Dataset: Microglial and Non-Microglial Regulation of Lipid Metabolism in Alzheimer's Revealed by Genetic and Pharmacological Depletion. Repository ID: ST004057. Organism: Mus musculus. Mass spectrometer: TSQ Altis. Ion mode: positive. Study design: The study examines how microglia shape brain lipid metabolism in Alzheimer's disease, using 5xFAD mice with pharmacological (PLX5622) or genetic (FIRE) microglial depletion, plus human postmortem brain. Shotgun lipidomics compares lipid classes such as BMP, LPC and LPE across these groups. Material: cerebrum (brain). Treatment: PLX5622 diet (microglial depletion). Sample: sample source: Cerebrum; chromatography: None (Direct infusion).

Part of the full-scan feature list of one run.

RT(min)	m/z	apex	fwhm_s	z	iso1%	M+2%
5.41	993.7	2.4e5	31	-	-	-
5.41	626.7	1.6e5	11	-	-	-
5.41	616.8	1.5e5	8	-	-	-
5.42	965.5	2.2e5	8	-	-	-
5.42	984.1	2.2e5	16	-	-	-
5.42	963.5	1.7e5	6	-	-	-
5.44	952.8	2.7e5	59	-	-	-
5.44	888.2	2.7e5	10	1	87	-
5.44	669.1	2.6e5	7	-	-	-
5.44	971.2	2.4e5	15	-	-	-
5.44	635.6	2.4e5	13	-	-	-
5.44	685.0	2.2e5	15	-	-	-
5.45	987.9	2.8e5	282	1	81	-
5.45	995.8	2.7e5	17	1	85	-
5.45	639.0	2.7e5	5	-	-	-
5.45	887.3	2.7e5	15	-	-	-
5.45	981.4	2.6e5	14	-	-	-
5.45	600.9	2.3e5	10	-	-	-
5.45	642.6	1.9e5	34	-	-	-
5.45	640.6	1.8e5	6	-	-	-
5.46	974.8	2.7e5	15	-	-	-
5.46	678.3	2.5e5	24	-	-	-
5.46	655.1	2.4e5	5	-	-	-
5.46	997.5	2.3e5	6	-	-	-
5.46	937.4	2.0e5	7	-	-	-
5.48	943.1	2.6e5	11	-	-	-
5.48	999.1	2.5e5	9	-	-	-
5.48	926.1	2.5e5	14	-	-	-
5.48	969.2	2.4e5	12	-	-	-
5.48	985.0	2.3e5	10	-	-	-
5.48	634.3	2.3e5	272	-	-	-
5.48	963.2	2.2e5	26	-	-	-
5.48	956.4	2.1e5	14	-	-	-
5.48	604.8	2.0e5	6	-	-	-
5.49	927.4	2.8e5	32	-	-	-
5.49	624.9	2.5e5	14	-	-	-
5.49	902.1	2.4e5	11	-	-	-
5.49	939.0	2.4e5	10	-	-	-
5.50	978.7	2.8e5	31	-	-	-
5.50	690.2	2.6e5	10	-	-	-
5.50	648.8	2.3e5	15	-	-	-
5.50	618.4	2.3e5	14	-	-	-
5.52	951.2	2.5e5	10	-	-	-
5.52	931.3	2.5e5	8	-	-	-
5.52	945.1	2.3e5	11	-	-	-
5.52	993.3	2.2e5	5	-	-	-
5.52	920.1	2.2e5	4	-	-	-
5.52	606.0	1.4e5	10	-	-	-
5.53	937.7	2.8e5	35	-	-	-
5.53	954.8	2.6e5	8	-	-	-
5.53	609.1	2.3e5	26	-	-	-
5.53	611.0	1.8e5	8	-	-	-
5.53	610.5	1.5e5	22	-	-	-
5.54	962.5	2.8e5	308	-	-	-
5.54	964.3	2.6e5	8	-	-	-
5.54	619.6	2.5e5	30	-	-	-
5.54	991.6	2.1e5	11	-	-	-
5.54	703.0	2.0e5	9	-	-	-
5.54	644.7	1.9e5	297	-	-	-
5.56	923.1	2.6e5	4	-	-	-
5.56	983.0	2.4e5	14	-	-	-
5.57	606.9	1.8e5	9	-	-	-
5.57	657.0	1.4e5	6	-	-	-
5.58	965.2	2.5e5	6	-	-	-
5.58	980.0	2.1e5	20	-	-	-
5.58	649.7	1.2e5	8	-	-	-
5.60	986.6	2.6e5	10	-	-	-
5.60	957.5	2.5e5	26	1	84	-
5.60	936.9	2.5e5	4	-	-	-
5.60	660.6	2.5e5	42	-	-	-
5.61	875.2	2.5e5	18	-	-	-
5.61	686.1	2.2e5	20	-	-	-
5.61	634.7	2.1e5	10	-	-	-
5.62	968.2	2.8e5	12	-	-	-
5.62	926.8	2.8e5	25	-	-	-
5.62	988.8	2.7e5	10	-	-	-
5.62	966.4	2.7e5	11	-	-	-
5.62	961.9	2.7e5	55	-	-	-
5.62	978.2	2.6e5	16	-	-	-
5.62	904.7	2.5e5	9	-	-	-
5.62	635.3	2.4e5	12	-	-	-
5.62	638.4	2.0e5	19	-	-	-
5.64	972.3	2.8e5	45	-	-	-
5.64	960.5	2.8e5	34	-	-	-
5.64	905.2	2.5e5	18	-	-	-
5.64	616.0	2.1e5	21	-	-	-
5.64	984.0	1.8e5	11	-	-	-
5.65	963.6	2.4e5	8	1	95	-
5.65	614.3	2.2e5	26	-	-	-
5.65	986.1	2.2e5	5	-	-	-
5.65	955.1	2.1e5	14	-	-	-
5.65	649.0	1.7e5	4	-	-	-
5.66	936.0	2.3e5	18	-	-	-
5.68	686.6	2.6e5	39	-	-	-
5.68	890.0	2.5e5	23	-	-	-
5.68	634.4	2.3e5	22	-	-	-
5.69	960.1	2.8e5	7	-	-	-
5.69	937.3	2.7e5	9	-	-	-
5.69	919.1	2.5e5	14	-	-	-
5.69	636.5	2.1e5	90	-	-	-
5.70	604.2	2.7e5	7	-	-	-
5.70	932.1	2.6e5	13	-	-	-
5.70	650.4	2.3e5	46	-	-	-
5.70	978.0	2.1e5	18	-	-	-
5.70	705.9	2.1e5	6	-	-	-
5.72	990.8	2.8e5	29	1	82	-
5.72	987.3	2.8e5	27	-	-	-
5.72	649.5	2.8e5	38	-	-	-
5.72	934.7	2.8e5	18	-	-	-
5.72	639.9	2.6e5	13	-	-	-
5.72	967.8	2.4e5	13	-	-	-
5.72	648.5	2.3e5	6	-	-	-
5.72	671.6	1.9e5	19	-	-	-
5.72	636.1	1.5e5	16	-	-	-
5.73	825.9	2.5e5	6	-	-	-
5.73	616.9	2.5e5	9	-	-	-
5.74	647.3	2.8e5	39	-	-	-
5.74	940.2	2.6e5	55	-	-	-
5.74	659.9	2.6e5	13	-	-	-
5.74	881.2	2.5e5	20	-	-	-
5.74	635.5	2.3e5	13	-	-	-
5.74	641.2	2.3e5	52	-	-	-
5.74	618.0	1.8e5	22	-	-	-
5.76	920.2	2.7e5	11	-	-	-
5.76	663.2	2.6e5	25	-	-	-
5.76	990.2	2.4e5	48	-	-	-
5.76	606.8	1.6e5	10	-	-	-
5.77	893.8	2.1e5	6	-	-	-
5.77	638.1	2.0e5	13	-	-	-
5.78	908.9	2.8e5	17	-	-	-
5.78	926.2	2.7e5	11	-	-	-
5.78	905.9	2.7e5	10	-	-	-
5.78	982.1	2.5e5	31	-	-	-
5.78	886.2	2.5e5	8	-	-	-
5.78	610.9	2.3e5	6	-	-	-
5.78	690.8	2.3e5	16	-	-	-
5.78	642.2	1.7e5	14	-	-	-
5.80	907.7	2.8e5	21	-	-	-
5.80	963.7	2.6e5	31	-	-	-
5.80	999.0	2.1e5	6	-	-	-
5.81	960.9	2.8e5	19	-	-	-
5.81	980.5	2.6e5	61	-	-	-
5.81	971.3	2.5e5	20	-	-	-
5.81	942.3	2.4e5	10	-	-	-
5.81	612.4	2.0e5	20	-	-	-
5.81	956.8	1.9e5	8	-	-	-
5.81	628.9	1.2e5	5	-	-	-
5.82	996.8	2.7e5	30	-	-	-
5.82	648.7	2.6e5	22	-	-	-
5.82	950.3	2.5e5	10	-	-	-
5.82	892.3	2.5e5	7	-	-	-
5.82	995.0	2.4e5	23	-	-	-
5.82	668.2	2.3e5	6	-	-	-
5.82	625.7	2.2e5	20	-	-	-
5.82	603.0	1.7e5	7	-	-	-
5.84	968.3	2.8e5	22	-	-	-
5.84	941.0	2.5e5	6	-	-	-
5.84	638.7	2.2e5	18	-	-	-
5.85	979.6	2.8e5	36	-	-	-
5.85	995.4	2.6e5	20	-	-	-
5.85	686.3	2.2e5	33	-	-	-
5.86	919.4	2.7e5	22	-	-	-
5.86	718.8	2.6e5	6	-	-	-
5.86	951.8	2.5e5	22	-	-	-
5.86	923.9	2.4e5	23	-	-	-
5.86	714.9	2.4e5	3	-	-	-
5.86	978.9	2.4e5	16	-	-	-
5.88	615.7	2.7e5	15	-	-	-
5.88	928.0	2.7e5	6	-	-	-
5.88	657.9	2.0e5	29	-	-	-
5.88	864.1	2.0e5	7	-	-	-
5.88	665.8	1.9e5	4	-	-	-
5.89	893.0	2.8e5	15	-	-	-
5.89	977.0	2.2e5	17	-	-	-
5.89	966.9	2.0e5	13	-	-	-
5.91	996.2	2.7e5	34	-	-	-
5.91	955.8	2.6e5	32	-	-	-
5.91	678.0	2.4e5	20	-	-	-
5.92	902.0	2.8e5	6	-	-	-
5.92	670.2	2.4e5	4	-	-	-
5.92	608.8	1.6e5	7	-	-	-
5.93	938.0	2.7e5	10	-	-	-
5.93	891.1	2.6e5	7	-	-	-
5.93	964.6	2.6e5	23	-	-	-
5.93	894.3	2.5e5	17	-	-	-
5.93	911.3	2.2e5	5	-	-	-
5.93	987.6	2.2e5	20	-	-	-
5.93	666.2	1.7e5	9	-	-	-
5.95	649.2	1.7e5	10	-	-	-
5.96	999.4	2.4e5	23	-	-	-
5.96	663.6	2.4e5	13	-	-	-
5.96	925.2	2.3e5	22	-	-	-
5.96	604.8	2.3e5	12	-	-	-
5.97	986.1	2.7e5	7	-	-	-
5.97	947.8	2.7e5	18	-	-	-
5.97	928.0	2.6e5	3	-	-	-
5.97	627.7	1.7e5	6	-	-	-
5.99	953.8	2.6e5	18	-	-	-
5.99	984.9	2.3e5	18	-	-	-
5.99	684.3	2.1e5	10	-	-	-
